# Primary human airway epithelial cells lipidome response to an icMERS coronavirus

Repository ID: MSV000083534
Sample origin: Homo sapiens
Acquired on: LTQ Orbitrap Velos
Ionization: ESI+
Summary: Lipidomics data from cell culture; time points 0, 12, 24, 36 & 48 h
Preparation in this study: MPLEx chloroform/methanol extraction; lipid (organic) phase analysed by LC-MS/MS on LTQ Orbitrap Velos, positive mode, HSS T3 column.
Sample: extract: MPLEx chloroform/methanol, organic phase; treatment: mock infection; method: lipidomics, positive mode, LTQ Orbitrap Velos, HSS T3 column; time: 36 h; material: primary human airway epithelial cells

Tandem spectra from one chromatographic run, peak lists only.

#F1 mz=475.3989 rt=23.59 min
363.304 100
321.287 25
460.410 22
419.252 16
403.403 8
457.417 6
364.300 5
209.156 4

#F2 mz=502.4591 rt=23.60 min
390.391 100
363.387 45
389.464 8
459.269 8
441.285 8
140.140 7
485.406 4
251.253 4
391.210 4

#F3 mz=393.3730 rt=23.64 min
375.369 100
376.291 38
151.125 20
109.090 12
233.191 11
357.369 10
191.165 8
193.160 7
123.073 6
165.193 5
95.093 5
251.217 3
137.172 3
269.213 3
335.288 3
337.287 3
149.104 3
333.302 2

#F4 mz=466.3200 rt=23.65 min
294.307 100
292.300 51
312.317 42
293.303 37
310.310 19
448.309 18
466.320 17
392.284 15
311.314 14

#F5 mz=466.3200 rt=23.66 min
448.390 100
447.399 55
312.360 15
311.350 15
310.350 9
446.482 6
423.419 5
449.388 4

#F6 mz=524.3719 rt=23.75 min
184.106 100
506.429 92
507.229 11
463.272 9
385.382 5
403.405 5
367.400 4
435.446 3

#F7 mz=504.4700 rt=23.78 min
504.465 100
391.337 11
140.143 8
141.147 6
392.340 5
364.326 4
390.335 4
365.329 2
363.323 1
251.198 1
252.201 1
142.150 1

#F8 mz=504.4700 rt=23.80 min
391.380 100
364.364 38
392.372 36
390.383 36
363.339 14
365.377 11
140.089 7
141.099 4
389.459 3
486.380 2
251.240 2

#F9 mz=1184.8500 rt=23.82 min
1167.979 100
1167.314 16
943.776 15
353.221 4
899.709 3
793.576 3
1080.243 3
617.383 2
529.242 2
485.485 2
397.289 2

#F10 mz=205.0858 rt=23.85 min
149.078 100
135.098 83
187.170 67
163.099 61
164.053 40
177.148 29
147.033 22
121.117 21
109.137 20
148.156 17
104.066 14
187.970 12
162.126 11
144.861 10
144.116 10
95.099 4
107.056 3
99.083 3

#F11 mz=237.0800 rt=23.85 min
195.036 100
116.968 51
237.083 14
134.979 8
219.211 3
152.989 2

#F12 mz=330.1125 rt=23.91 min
312.291 100
313.254 62
269.301 39
267.268 19
245.199 16
288.228 15
270.203 14
210.036 13
295.200 12
253.039 11
209.101 9
217.118 9
294.129 8
231.251 7
169.132 7
272.173 7
254.299 7
230.212 6
